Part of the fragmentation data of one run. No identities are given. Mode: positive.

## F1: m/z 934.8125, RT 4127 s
mz,intensity
283.039,19
286.993,16
311.220,7
578.676,4
580.496,4
587.546,5
589.644,100
598.655,5
604.517,5
623.559,12
624.554,9
625.623,16
626.657,27
629.718,6
635.500,18
649.593,21
650.589,20
651.653,43
652.609,61
653.716,19
654.704,5
670.704,5
673.795,10
674.639,63
675.618,36
678.662,4
917.078,12
917.833,86

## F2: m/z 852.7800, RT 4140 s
mz,intensity
550.558,7
551.563,23
552.562,51
553.562,47
577.597,29
578.572,95
579.559,100
606.612,7
607.614,8
835.803,13

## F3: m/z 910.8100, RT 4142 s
mz,intensity
184.072,7
265.006,6
283.017,100
284.020,16
286.988,5
313.250,7
341.303,8
342.303,5
627.514,5
628.530,7
650.511,12

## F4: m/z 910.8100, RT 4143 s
mz,intensity
282.954,20
313.210,6
564.673,5
580.535,12
625.520,6
626.482,15
627.636,18
628.584,20
649.561,13
650.548,100
651.726,7
653.659,4
654.640,11
892.747,7
893.859,8

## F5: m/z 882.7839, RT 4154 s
mz,intensity
95.085,14
167.070,11
172.820,10
184.072,61
210.969,12
222.089,11
227.094,11
237.777,11
247.893,11
255.838,10
256.180,10
267.933,12
269.923,12
273.114,11
283.022,13
312.322,14
355.712,11
576.503,11
577.512,50
578.518,68
599.497,47
600.500,100
603.516,16
604.533,50
625.509,21
626.512,51
672.429,10
758.449,12

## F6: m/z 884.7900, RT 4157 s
mz,intensity
184.072,100
283.016,13

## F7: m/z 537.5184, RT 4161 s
mz,intensity
113.141,4
123.102,5
127.130,5
141.024,6
155.164,11
169.118,8
183.171,5
225.255,20
239.209,14
257.218,5
263.264,8
281.165,60
282.073,15
285.199,9
297.290,18
504.119,30
505.112,10
519.496,35
520.209,100
521.134,39

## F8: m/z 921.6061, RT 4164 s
mz,intensity
340.009,10
529.577,79
547.568,100
617.433,4
625.536,20
639.644,36
904.733,11

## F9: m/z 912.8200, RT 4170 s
mz,intensity
282.960,26
284.102,5
289.273,7
341.284,7
342.204,6
345.360,10
346.308,4
554.664,5
556.756,5
563.676,14
564.656,10
565.672,9
571.591,9
585.573,7
605.676,9
606.778,9
613.484,7
627.642,52
628.579,95
629.679,7
630.572,58
631.635,13
650.716,10
651.640,12
652.610,83
653.897,11
656.639,20
657.620,6
659.598,5
670.643,6
702.689,6
786.599,5
800.750,9
814.805,9
894.861,87
895.865,100

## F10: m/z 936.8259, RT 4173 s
mz,intensity
283.002,22
287.127,8
300.084,4
369.283,4
524.541,4
526.473,4
551.752,5
589.551,25
591.655,29
605.780,7
606.882,7
609.335,5
619.458,5
628.645,5
631.578,6
632.679,6
635.736,8
637.642,14
649.639,11
651.616,32
652.616,21
653.659,16
654.679,23
657.763,5
663.735,6
675.476,10
676.707,60
677.638,38
691.724,7
694.727,5
876.229,5
877.733,5
918.933,18
919.798,100

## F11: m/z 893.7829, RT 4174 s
mz,intensity
313.224,13
369.268,5
563.573,100
579.551,6
580.550,6
592.572,7
593.570,12
594.582,9
605.673,5
611.579,49
619.602,5
620.590,4
637.554,7
651.570,27
653.612,16
875.823,8
876.880,6

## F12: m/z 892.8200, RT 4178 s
mz,intensity
563.574,4
564.531,7
565.572,6
577.558,11
578.561,39
579.561,38
589.572,6
590.563,16
591.570,39
592.569,88
593.574,100
603.563,6
604.561,24
605.570,35
606.587,17
607.591,19
617.589,7
618.590,29
619.592,35
875.848,46
892.817,13

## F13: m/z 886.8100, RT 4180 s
mz,intensity
127.089,4
172.809,4
176.093,5
184.072,43
265.006,6
279.169,5
283.016,100
289.250,7
350.920,4
356.727,5
492.096,7
539.645,4
585.568,6
604.528,7
605.539,13
765.865,6
819.989,5

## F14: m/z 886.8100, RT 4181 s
mz,intensity
282.965,12
537.550,8
538.555,24
539.627,25
589.595,5
602.580,5
605.587,4
612.563,8
613.594,12
626.689,5
627.634,9
628.671,5
629.706,4
868.854,6
869.840,100

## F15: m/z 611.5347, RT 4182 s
mz,intensity
127.102,6
141.145,7
155.166,10
159.117,8
169.153,5
171.137,6
183.146,7
185.180,8
199.213,10
213.146,10
215.109,7
221.100,8
225.259,28
241.107,6
263.319,20
267.196,8
269.163,9
281.215,72
283.203,5
295.193,100
307.144,9
313.323,16
325.347,9
327.343,6
329.268,13
343.268,5
351.345,10
355.154,67
356.045,76
357.083,31
369.251,79
371.335,36
551.468,5
593.445,17
594.328,12
595.111,6

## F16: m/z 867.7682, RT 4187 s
mz,intensity
295.178,4
313.220,16
537.542,100
566.529,6
567.539,5
579.572,6
580.629,6
592.574,5
593.545,9
594.570,9
611.550,49
625.546,18
627.566,15
639.608,6
782.614,5
849.849,7

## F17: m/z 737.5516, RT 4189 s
mz,intensity
154.988,5
184.049,22
185.074,11
186.155,9
245.254,10
263.310,100
301.320,14
321.320,5
322.790,10
369.409,7
378.301,5
449.434,6
466.111,5
473.405,5
475.330,19
494.429,11
517.428,5
519.346,6
527.529,5
537.464,5
583.556,6
591.777,17
597.625,7
601.854,11
606.300,5
608.702,5
613.653,19
621.981,5
625.680,7
663.557,38
664.506,7
667.668,4
702.571,16
719.788,44
720.580,25
737.559,100

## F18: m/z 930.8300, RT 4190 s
mz,intensity
603.546,62
631.585,100
913.860,43

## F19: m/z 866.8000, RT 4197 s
mz,intensity
551.581,6
552.513,17
553.509,15
563.536,10
564.512,35
565.524,53
566.545,61
567.534,67
577.549,15
578.552,65
579.542,69
580.529,19
581.562,21
591.560,18
592.565,78
593.558,100
594.567,6
606.578,9
607.641,10
849.803,28

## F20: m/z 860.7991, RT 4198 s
mz,intensity
95.085,4
109.101,5
184.072,100
185.076,19
186.076,5
236.027,6
283.017,32
284.021,5
578.517,6

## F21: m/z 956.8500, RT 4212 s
mz,intensity
575.620,6
601.560,17
603.549,27
609.701,4
629.609,22
631.573,17
634.648,5
635.685,6
654.600,9
655.628,11
657.643,73
659.632,15
683.702,5
685.740,6
921.864,10
939.882,100

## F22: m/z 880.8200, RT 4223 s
mz,intensity
551.578,6
552.572,17
553.554,16
577.585,22
578.593,72
579.579,91
580.580,52
581.576,53
605.616,21
606.615,80
607.600,100
863.849,19

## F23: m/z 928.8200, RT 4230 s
mz,intensity
287.164,8
341.273,5
607.596,100
627.557,37
911.794,55

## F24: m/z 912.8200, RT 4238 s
mz,intensity
283.084,49
537.708,7
563.592,9
565.612,11
566.726,27
567.639,25
603.661,6
607.666,4
608.695,7
625.594,6
626.641,6
627.604,23
628.721,28
629.622,24
630.705,41
632.920,5
639.702,9
646.500,5
650.640,16
651.740,24
652.679,100
655.682,15
670.670,4
774.156,5
878.016,8
894.736,22
895.850,83
896.565,6

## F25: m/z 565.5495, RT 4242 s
mz,intensity
123.009,11
127.132,13
137.086,12
139.098,7
141.102,14
164.117,7
169.214,27
183.149,21
211.222,7
235.241,8
239.203,73
257.297,8
263.268,16
267.288,27
268.210,7
269.183,9
271.315,11
281.289,67
297.197,14
299.331,11
308.305,14
309.324,100
336.414,6
353.377,11
378.238,7
386.322,10
417.374,7
423.307,7
465.239,12
467.278,7
509.316,7
521.419,7
537.560,8
547.465,23
548.426,47
556.952,8

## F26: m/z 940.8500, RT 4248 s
mz,intensity
283.082,4
468.750,4
498.602,5
591.784,5
592.955,15
593.870,6
600.641,5
611.833,5
613.652,13
628.598,5
640.903,6
642.437,5
646.367,5
647.837,4
655.708,8
656.735,15
659.586,17
669.636,4
801.018,5
813.610,6
855.866,5
891.838,5
923.039,33
923.989,100
940.857,46

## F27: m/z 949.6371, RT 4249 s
mz,intensity
340.076,8
475.406,5
557.633,87
575.621,100
667.690,8
932.733,9

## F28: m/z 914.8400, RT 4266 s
mz,intensity
283.074,18
289.279,7
351.177,10
387.269,6
565.723,9
566.571,25
567.650,6
573.609,7
579.746,5
584.428,6
593.626,8
601.641,10
604.538,14
607.615,8
608.627,9
611.655,11
615.542,12
627.540,5
628.991,7
629.780,18
630.618,35
631.776,25
632.724,20
633.628,8
652.661,7
654.615,76
658.552,18
787.771,4
813.602,5
829.684,7
855.506,6
866.625,7
870.748,12
885.823,5
896.859,47
897.887,100

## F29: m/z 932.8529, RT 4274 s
mz,intensity
549.525,19
577.583,71
603.697,4
605.627,78
631.643,46
633.651,100
659.654,66
661.702,6
687.711,12
915.956,43

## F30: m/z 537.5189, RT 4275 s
mz,intensity
113.135,4
127.110,12
137.149,4
141.105,15
151.158,4
155.125,20
169.207,12
179.202,4
183.212,10
225.174,44
239.265,8
253.319,5
263.246,21
269.331,5
281.226,100
282.143,8
291.323,5
297.231,24
504.103,21
505.130,6
520.068,65
521.176,26

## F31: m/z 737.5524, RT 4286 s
mz,intensity
184.104,16
185.032,13
186.844,16
211.045,10
215.184,11
229.255,9
263.224,100
327.276,11
350.430,14
397.310,18
438.369,11
457.408,10
475.346,51
480.440,10
519.432,17
583.713,11
591.771,40
592.460,13
601.488,21
602.520,9
607.604,12
608.673,10
612.693,19
613.723,48
614.961,11
619.922,9
622.760,13
650.565,11
663.598,42
673.968,9
677.409,11
678.528,25
693.493,13
694.641,17
719.703,90
720.517,29

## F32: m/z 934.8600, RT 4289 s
mz,intensity
550.565,8
551.544,7
577.532,9
578.550,31
579.627,29
603.565,6
604.556,25
605.571,37
606.587,59
607.582,63
631.583,15
632.606,45
633.628,75
634.644,89
635.619,100
659.616,5
660.663,22
661.644,31
662.660,5
663.682,6
689.698,5
917.908,69

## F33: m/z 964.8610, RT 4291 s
mz,intensity
598.719,11
599.597,7
619.699,100
620.798,11
625.706,6
626.657,12
627.670,6
637.684,5
653.680,6
654.612,5
663.798,4
665.578,14
679.729,9
680.653,15
681.738,16
682.677,29
684.665,4
707.673,7
708.705,15
879.783,4
947.919,67

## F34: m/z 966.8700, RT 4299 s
mz,intensity
619.665,9
620.784,24
621.689,19
635.615,5
636.731,7
651.500,10
653.683,7
667.615,4
680.770,4
681.615,4
682.765,12
684.638,6
686.785,5
709.706,7
710.747,7
711.837,5
878.778,4
881.856,9
906.560,5
908.380,7
949.075,8
950.020,100

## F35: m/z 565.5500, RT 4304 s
mz,intensity
113.127,9
127.064,15
137.104,6
141.069,11
169.146,38
183.222,18
197.206,20
211.251,11
225.210,9
239.288,20
253.319,38
257.278,15
263.193,4
267.295,5
281.304,57
282.215,8
297.215,26
299.299,8
309.198,100
310.354,5
313.095,4
325.350,10
327.375,9
504.602,12
505.358,5
506.269,4
529.340,6
547.624,36
548.444,20
557.175,10

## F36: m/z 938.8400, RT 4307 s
mz,intensity
283.007,19
311.291,7
571.470,6
572.529,5
578.784,8
593.591,92
598.573,5
599.567,8
600.862,11
601.579,10
605.962,7
606.688,7
607.723,7
625.644,15
626.557,44
627.582,30
628.582,60
633.793,7
634.694,13
637.711,8
653.517,36
654.556,59
655.707,53
656.665,91
657.518,5
665.700,16
676.952,6
677.638,13
678.704,36
679.666,7
681.574,16
682.684,45
683.629,14
684.721,25
920.663,17
921.887,100

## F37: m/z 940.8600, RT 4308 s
mz,intensity
283.065,7
301.221,5
311.158,5
591.548,5
593.717,11
594.694,14
595.699,22
602.666,9
610.305,7
617.596,5
625.806,5
628.713,10
629.632,7
635.636,6
641.641,5
645.789,5
655.687,16
656.698,15
657.647,10
683.640,7
684.839,8
686.874,4
790.038,11
821.690,11
855.886,15
881.880,6
912.758,7
923.092,25
923.997,100
924.932,14

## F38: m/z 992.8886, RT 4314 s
mz,intensity
341.367,6
537.951,7
551.490,10
554.420,4
635.753,14
645.673,28
647.939,9
663.730,5
693.766,13
695.792,4
708.301,5
721.805,9
769.029,6
795.596,8
856.612,7
903.587,4
907.820,26
909.149,9
975.392,19
976.017,100
988.111,10

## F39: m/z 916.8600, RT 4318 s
mz,intensity
283.041,17
283.703,8
287.093,9
359.304,10
500.421,9
503.891,17
574.596,8
576.656,8
587.587,12
594.680,12
603.644,8
617.721,100
619.036,7
619.749,15
629.697,8
631.725,17
632.609,9
633.666,47
634.704,14
643.552,11
657.908,7
660.751,35
674.872,7
678.849,13
680.839,7
702.840,10
732.688,11
734.769,12
739.935,13
760.706,11
780.787,34
829.844,11
857.022,8
858.778,11
881.513,23
899.797,85

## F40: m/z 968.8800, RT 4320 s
mz,intensity
271.170,7
537.352,7
591.569,6
605.423,5
609.607,5
611.757,4
612.429,6
618.680,5
619.646,6
620.700,18
621.910,14
622.859,4
628.799,14
641.750,26
655.589,5
660.687,5
667.850,9
669.681,15
673.005,6
684.769,9
687.935,6
713.829,8
717.465,5
836.945,5
884.003,14
906.319,19
908.789,4
910.718,5
924.401,5
926.934,5
950.899,55
952.014,100
952.669,4

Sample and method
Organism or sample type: Homo sapiens
Instrument: LTQ Orbitrap Velos
Preparation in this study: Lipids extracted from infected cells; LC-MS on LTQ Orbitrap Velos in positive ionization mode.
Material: cells
Treatment: icSARS-CoV infection
Time: 36 h post-infection
Method: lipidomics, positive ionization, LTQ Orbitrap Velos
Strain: 2B4
Dose: MOI 5
Title: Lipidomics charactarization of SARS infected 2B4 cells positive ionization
